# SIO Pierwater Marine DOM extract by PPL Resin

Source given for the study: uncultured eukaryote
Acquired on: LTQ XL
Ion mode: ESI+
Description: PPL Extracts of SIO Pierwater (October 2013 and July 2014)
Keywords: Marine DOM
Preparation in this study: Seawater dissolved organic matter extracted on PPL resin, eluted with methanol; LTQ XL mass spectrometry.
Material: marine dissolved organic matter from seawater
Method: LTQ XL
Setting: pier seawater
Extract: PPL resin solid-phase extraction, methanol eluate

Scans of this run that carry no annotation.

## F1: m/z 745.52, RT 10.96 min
strong (>30%): 701.457 713.420 727.439
medium (5-30%): 571.426 597.478 613.332 615.224 617.483 627.372 639.638 643.446 655.469 657.505 669.501 670.856 671.535 683.626 684.680 685.574 687.446 695.518 709.494 714.413 715.542 717.355 726.727 728.471
weak (<5%): 585.423

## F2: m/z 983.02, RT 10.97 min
strong (>30%): 950.539 951.601 964.554 965.631
medium (5-30%): 797.179 810.550 821.563 851.454 854.646 855.726 881.653 892.752 894.622 906.334 907.334 908.597 909.647 914.448 920.589 921.586 922.519 923.545 938.629 939.538 946.594 947.723 952.837
weak (<5%): 808.705

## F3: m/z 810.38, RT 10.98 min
strong (>30%): 777.680 778.483 791.531 792.511
medium (5-30%): 621.686 649.215 679.672 682.412 701.688 707.546 722.478 735.527 736.371 738.428 746.439 749.408 750.447 751.478 755.768 760.575 765.641 766.611 767.480 773.584 774.533 779.427 780.644 793.443

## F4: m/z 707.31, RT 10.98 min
strong (>30%): 663.505 674.356 675.411 688.417 689.434
medium (5-30%): 579.470 603.406 619.480 630.500 631.411 632.423 633.451 643.395 644.430 645.409 646.430 647.422 657.378 662.409 670.607 671.462 676.443 690.492
weak (<5%): 605.473 618.474 656.380 677.453 679.535

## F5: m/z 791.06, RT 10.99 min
strong (>30%): 758.424 759.528 772.462 773.562
medium (5-30%): 659.402 661.607 662.454 663.578 689.529 701.355 714.507 715.542 716.507 717.511 726.422 728.576 729.590 730.453 731.400 740.571 741.436 745.419 746.580 747.548 754.553 755.595 761.557
weak (<5%): 703.521

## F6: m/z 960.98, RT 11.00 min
strong (>30%): 928.560 929.509 942.569 943.756
medium (5-30%): 788.646 799.470 814.498 828.472 832.611 833.578 880.718 884.626 886.653 887.583 896.482 898.584 899.631 900.545 901.593 915.118 916.636 917.620 924.646 925.580 930.567
weak (<5%): 831.869 859.601 911.588

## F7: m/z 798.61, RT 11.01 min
strong (>30%): 766.511 767.529 780.546 781.492
medium (5-30%): 666.386 668.442 670.477 710.580 722.515 723.582 724.551 725.434 736.409 737.411 738.431 739.493 748.425 753.445 754.486 755.563 762.506 763.454 768.573
weak (<5%): 740.471 769.363 770.497 771.537 779.751

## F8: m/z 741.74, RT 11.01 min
strong (>30%): 697.381 709.447 710.453 723.482
medium (5-30%): 579.182 581.489 595.512 609.389 613.543 623.504 637.421 653.425 665.519 667.448 668.456 679.441 680.581 681.481 682.563 691.379 698.396 703.555 705.364 711.497 724.481
weak (<5%): 614.504 677.448 708.759

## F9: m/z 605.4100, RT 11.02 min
strong (>30%): 545.361 561.361 573.319 587.378
medium (5-30%): 459.484 477.381 487.302 501.401 515.390 517.381 529.454 531.326 543.384 547.461 559.450 569.282 574.408 575.482 577.485 588.410
weak (<5%): 445.343 473.320 503.511 519.488 533.323 555.460 562.403 589.403

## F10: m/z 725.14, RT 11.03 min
strong (>30%): 681.413 692.427 693.464 706.469 707.410
medium (5-30%): 469.418 535.410 579.473 596.602 597.443 636.412 637.492 649.345 650.419 651.423 660.466 661.514 662.474 663.481 664.470 665.479 674.433 675.373 680.492 688.465 689.459 695.453 708.540

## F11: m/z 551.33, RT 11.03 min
strong (>30%): 491.287 507.299 519.341 533.367
medium (5-30%): 391.268 419.147 423.372 433.280 447.353 449.467 461.421 463.326 465.299 475.409 477.307 489.263 490.523 493.340 501.280 505.353 515.412 518.659 520.276 523.354 532.588
weak (<5%): 405.368 459.268 487.326

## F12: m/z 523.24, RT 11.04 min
strong (>30%): 463.288 490.245 491.314 504.411 505.368
medium (5-30%): 391.328 395.373 405.279 419.330 421.363 433.327 434.418 435.398 447.292 449.256 460.347 461.304 462.303 472.387 477.320 478.375 479.357 486.414 487.313 493.356
weak (<5%): 389.290 473.361 495.288

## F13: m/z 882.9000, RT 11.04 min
strong (>30%): 850.500 851.473 864.541 865.535
medium (5-30%): 721.579 739.462 751.491 754.674 755.624 778.805 794.527 806.568 807.662 808.586 809.593 818.475 820.558 821.519 822.549 823.540 832.574 838.476 839.601 846.424 847.449 852.488 854.704 855.504

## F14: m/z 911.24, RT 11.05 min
strong (>30%): 878.508 879.525 892.575 893.563
medium (5-30%): 781.869 782.701 783.607 823.529 835.566 836.644 837.553 847.554 848.629 849.583 850.564 851.507 860.656 861.569 866.568 867.624 874.692 875.644 881.767 894.724
weak (<5%): 685.475 737.551 804.590 883.630

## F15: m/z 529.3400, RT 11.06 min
strong (>30%): 485.218 497.318 511.240
medium (5-30%): 397.286 415.415 427.288 441.344 453.212 455.382 465.313 467.195 469.348 483.216 493.405 499.205 501.376 510.612 512.573
weak (<5%): 341.255 383.224 399.208 413.317 425.490 439.331 470.363 479.312 513.562 520.409

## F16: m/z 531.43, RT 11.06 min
strong (>30%): 487.293 499.292 513.325
medium (5-30%): 399.233 403.368 427.302 429.304 443.290 455.253 457.238 469.368 471.193 481.264 495.480 500.375 501.372 503.336 514.453
weak (<5%): 417.450 425.309 441.233 445.122 467.416 472.354 473.330 485.327 488.437 493.409

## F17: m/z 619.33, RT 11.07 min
strong (>30%): 575.404 587.271 601.378
medium (5-30%): 447.419 491.397 515.525 531.380 543.380 545.250 555.121 557.486 558.703 559.397 569.458 583.336 588.317 591.465 600.609 602.517
weak (<5%): 435.518 463.435 473.310 485.419 489.306 533.518 541.302 547.404 560.286

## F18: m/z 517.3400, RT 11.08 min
strong (>30%): 473.449 485.276 499.357
medium (5-30%): 385.348 389.312 413.300 415.379 427.265 429.287 441.249 443.321 455.413 457.348 467.454 471.350 481.404 486.321 487.356 489.326 500.438
weak (<5%): 417.335 437.363 445.326 453.311 456.392 458.355 459.346 498.395

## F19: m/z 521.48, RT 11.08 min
strong (>30%): 477.304 489.320 503.298
medium (5-30%): 393.242 417.265 433.365 445.360 447.299 457.303 459.282 461.353 462.429 471.327 478.338 485.430 490.284 504.297
weak (<5%): 361.316 389.307 403.373 419.400 429.238 431.377 435.283 460.273 463.398 475.305 491.304

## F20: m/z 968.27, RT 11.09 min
strong (>30%): 935.579 936.552 949.578 950.591
medium (5-30%): 691.497 809.543 819.512 821.486 835.585 839.604 840.653 887.619 891.623 893.618 903.623 905.694 907.640 908.538 917.536 923.651 924.663 931.653 937.603 938.666 939.708 940.622
weak (<5%): 906.644 918.618

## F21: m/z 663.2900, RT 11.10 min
strong (>30%): 630.451 631.422 644.491 645.383
medium (5-30%): 535.423 575.402 587.380 589.424 600.402 601.324 602.366 603.408 613.396 617.530 618.560 619.477 626.530 627.504 635.479
weak (<5%): 515.330 534.630 559.429 561.373 586.361 588.402 612.601 633.432 646.547

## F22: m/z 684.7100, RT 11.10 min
strong (>30%): 652.392 653.460 666.417 667.396
medium (5-30%): 495.372 523.466 553.558 556.373 557.379 581.452 583.436 594.503 597.446 608.377 609.565 610.424 611.364 620.538 622.461 623.493 624.506 625.536 634.380 639.568 640.485 641.409 648.446 649.399

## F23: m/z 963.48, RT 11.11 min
strong (>30%): 930.564 931.549 944.566 945.594
medium (5-30%): 577.504 831.461 834.818 835.539 846.967 859.699 860.617 875.821 881.655 887.902 888.707 889.633 901.485 902.563 903.571 904.706 912.738 918.586 919.538 926.669 927.570 932.762 933.692 935.531

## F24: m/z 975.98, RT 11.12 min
strong (>30%): 931.634 943.531 957.527 958.617
medium (5-30%): 703.599 731.497 789.460 829.559 843.452 847.509 848.574 857.584 873.542 895.502 899.483 901.618 902.664 913.615 914.509 915.603 916.717 925.615 932.624 939.581 940.713 944.539 945.622 947.555

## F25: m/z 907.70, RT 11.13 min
strong (>30%): 863.548 875.471 889.551
medium (5-30%): 745.317 747.318 761.364 775.543 777.526 779.599 789.493 791.446 803.520 804.880 819.460 831.546 833.554 843.534 845.559 846.764 847.583 857.446 862.854 864.579 871.665 876.518 877.627 879.661 890.532

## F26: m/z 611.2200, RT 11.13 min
strong (>30%): 551.407 567.443 578.437 579.415 592.445 593.380
medium (5-30%): 437.282 479.342 483.409 493.436 507.343 519.162 523.445 531.376 535.362 536.539 537.406 547.441 548.555 549.597 550.414 561.367 565.327 566.387 568.408 574.437 575.415 580.563

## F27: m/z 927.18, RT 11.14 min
strong (>30%): 894.548 895.534 908.564 909.577
medium (5-30%): 780.643 794.431 796.640 798.579 799.476 809.532 837.558 851.622 852.481 853.495 862.761 863.804 864.606 865.543 866.615 867.586 882.600 883.609 888.476 890.624 891.588 896.756 898.780 899.633

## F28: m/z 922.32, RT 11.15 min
strong (>30%): 889.554 890.576 903.576 904.491
medium (5-30%): 747.525 789.474 793.597 794.464 831.595 833.683 845.450 847.584 848.658 859.586 860.684 861.528 862.564 871.494 876.903 877.605 878.508 883.531 885.556 886.559 891.554 893.851 905.569
weak (<5%): 735.749

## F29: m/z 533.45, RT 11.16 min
strong (>30%): 489.335 501.310 515.315
medium (5-30%): 387.389 405.268 415.427 429.316 431.340 445.374 457.347 459.290 471.377 473.392 475.349 487.468 497.333 502.340 503.439 505.275 516.405
weak (<5%): 389.347 427.346 443.278 447.363 453.286 455.246 483.476 495.409

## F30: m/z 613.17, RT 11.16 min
strong (>30%): 553.384 569.521 580.569 581.405 594.442 595.408
medium (5-30%): 469.523 481.344 485.416 509.381 511.219 525.337 536.485 537.444 538.493 539.432 549.428 550.451 551.442 552.379 562.345 563.306 568.831 575.274 576.446 577.343 582.321 604.119

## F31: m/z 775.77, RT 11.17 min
strong (>30%): 731.478 743.380 744.517 757.459
medium (5-30%): 643.377 647.424 671.390 673.563 687.533 699.706 701.461 702.453 711.602 713.505 714.469 715.438 716.515 725.545 732.443 739.542 740.489 745.565 758.481
weak (<5%): 648.569 657.397 729.530 737.511 747.487

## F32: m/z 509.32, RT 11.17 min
strong (>30%): 449.293 477.302 491.330
medium (5-30%): 377.157 405.141 421.367 433.355 435.330 447.313 459.193 463.314 465.353 473.229 476.665
weak (<5%): 337.305 349.370 363.422 379.266 381.376 389.187 407.285 409.304 417.184 419.217 445.281 451.292 478.215 479.362

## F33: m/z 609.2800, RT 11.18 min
strong (>30%): 565.343 577.389 591.397
medium (5-30%): 481.361 493.452 505.434 521.314 533.315 535.384 545.364 546.652 547.388 548.439 549.335 559.294 564.420 573.438 576.419 578.467 581.330 590.586 592.413
weak (<5%): 419.119 507.504 536.380 550.312 563.442 572.645

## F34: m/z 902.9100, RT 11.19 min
strong (>30%): 870.511 871.490 884.494 885.654
medium (5-30%): 712.591 729.596 756.736 774.510 775.554 813.533 814.510 816.557 826.468 828.369 829.657 838.334 840.556 841.694 842.542 843.519 852.549 858.482 859.484 866.503 867.581 869.582 872.606 874.569

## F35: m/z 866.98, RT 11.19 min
strong (>30%): 834.537 835.547 848.543 849.540
medium (5-30%): 663.466 681.529 706.405 738.627 739.527 763.537 764.679 779.528 791.746 792.580 793.521 804.560 805.620 806.580 807.542 816.618 817.580 822.464 823.565 830.538 831.589 838.569
weak (<5%): 637.615 721.416

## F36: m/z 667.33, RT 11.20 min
strong (>30%): 623.426 634.368 635.385 648.414 649.427
medium (5-30%): 535.388 539.389 578.483 579.405 591.440 592.421 593.386 604.469 605.440 606.461 607.407 617.387 622.430 630.640 631.478 636.450 650.427
weak (<5%): 577.433 602.631 603.494 616.470 621.369 639.438

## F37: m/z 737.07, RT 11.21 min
strong (>30%): 693.538 704.421 705.407 718.459 719.440
medium (5-30%): 505.409 575.496 608.461 609.453 619.451 635.466 647.480 649.491 660.496 661.520 662.434 663.442 674.507 675.463 676.534 677.420 687.442 691.368 692.434 700.529 701.530 707.568 720.605

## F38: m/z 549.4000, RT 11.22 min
strong (>30%): 505.371 517.296 531.308
medium (5-30%): 421.473 445.458 447.327 473.338 475.382 487.292 489.382 513.365 532.426
weak (<5%): 363.162 403.247 417.379 419.288 429.388 459.369 461.461 476.470 490.376 491.356 499.316 503.322 504.691 518.319 519.430 521.448

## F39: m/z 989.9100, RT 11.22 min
strong (>30%): 957.575 971.607
medium (5-30%): 785.344 843.370 857.622 861.630 901.667 913.692 915.557 916.463 927.605 929.529 930.622 939.590 945.108 945.762 946.566 951.717 953.593 958.601 959.646 972.770 989.908
weak (<5%): 831.808 885.732 907.296 925.603 928.616

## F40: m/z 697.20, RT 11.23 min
strong (>30%): 664.416 665.442 678.467 679.482
medium (5-30%): 537.434 565.424 566.612 569.425 583.650 607.467 609.494 621.478 622.673 623.456 633.487 634.547 635.518 636.437 637.415 646.432 647.442 651.485 652.465 653.434 660.558 661.452
weak (<5%): 579.394 593.510

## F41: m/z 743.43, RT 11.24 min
strong (>30%): 699.522 711.477 725.490
medium (5-30%): 581.402 597.532 611.422 615.518 639.275 641.395 653.408 655.568 663.458 667.461 668.595 669.533 681.456 682.583 683.509 697.434 698.720 706.886 707.549 710.509 712.529 713.586 715.578 724.572 726.519

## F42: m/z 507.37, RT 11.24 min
strong (>30%): 463.293 475.255 489.291
medium (5-30%): 375.269 379.295 403.372 417.291 419.338 431.386 433.314 445.414 447.313 461.391 471.395 477.394
weak (<5%): 333.158 345.228 377.293 393.242 405.356 443.410 449.294 457.321 469.396 476.280 479.259 490.251 507.371

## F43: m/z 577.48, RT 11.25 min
strong (>30%): 517.375 533.320 545.315 559.306
medium (5-30%): 449.276 473.354 489.427 501.357 503.388 515.401 527.291 541.366 546.275 547.310 560.354
weak (<5%): 431.391 443.358 445.395 475.394 487.443 504.507 505.466 513.364 518.385 519.372 531.325 534.383 549.361

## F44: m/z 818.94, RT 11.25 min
strong (>30%): 786.462 787.496 800.459 801.479
medium (5-30%): 657.726 675.497 690.503 691.633 729.191 730.410 731.611 743.576 744.474 745.468 754.406 756.773 757.568 758.513 759.473 768.374 773.732 774.584 775.623 782.601 783.488 788.584 789.612 791.505

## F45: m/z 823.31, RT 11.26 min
strong (>30%): 790.489 791.456 804.548 805.582
medium (5-30%): 621.467 663.612 677.572 691.450 695.586 719.539 720.554 721.475 747.260 748.409 749.485 759.639 761.642 763.588 773.490 777.711 778.601 779.518 786.690 787.452 792.525 793.475 795.596
weak (<5%): 623.424

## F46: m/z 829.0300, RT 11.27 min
strong (>30%): 796.503 797.460 810.506 811.436
medium (5-30%): 593.504 653.495 655.557 669.655 696.488 700.679 701.663 708.592 724.405 736.779 752.437 753.392 754.477 755.448 766.584 767.463 768.485 769.456 783.648 784.615 785.610 792.490 793.627 798.559

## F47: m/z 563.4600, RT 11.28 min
strong (>30%): 519.335 531.336 545.317
medium (5-30%): 435.217 445.285 459.374 461.332 475.313 487.397 489.338 501.335 503.350 505.463 513.388 517.295 527.273 532.314 533.321
weak (<5%): 403.320 417.227 419.396 433.384 473.306 499.338 504.333 520.476 535.436 546.323

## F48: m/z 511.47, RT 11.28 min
strong (>30%): 437.259 451.326 479.238 493.318
medium (5-30%): 379.349 383.276 391.375 409.244 421.245 423.430 447.118 449.305 453.308 461.251 465.343 467.303 475.326 481.384 494.397
weak (<5%): 337.300 365.309 395.247 397.193 407.383 433.308 435.209 480.315 483.463

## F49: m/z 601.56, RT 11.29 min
strong (>30%): 557.300 569.326 583.365
medium (5-30%): 469.343 473.364 485.411 497.368 511.300 513.345 525.328 527.400 539.497 540.498 541.327 551.317 558.355 565.370 570.381 571.410 584.497
weak (<5%): 425.243 441.431 487.405 495.328 499.209 509.454 528.298 555.386

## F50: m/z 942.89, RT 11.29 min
strong (>30%): 898.533 910.590 911.527 924.555 925.579
medium (5-30%): 779.511 796.776 797.719 800.605 814.466 815.579 824.716 828.447 841.621 854.750 867.390 868.552 869.609 878.545 882.596 883.742 892.505 897.471 899.547 906.491 907.596 909.951 912.601

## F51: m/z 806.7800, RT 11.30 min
strong (>30%): 774.465 775.470 788.479 789.463
medium (5-30%): 675.468 678.499 679.488 703.476 718.490 730.508 731.492 732.433 733.582 742.408 744.482 745.743 746.510 747.438 756.432 760.580 761.422 762.484 763.500 770.457 771.616 776.546 777.658 778.484
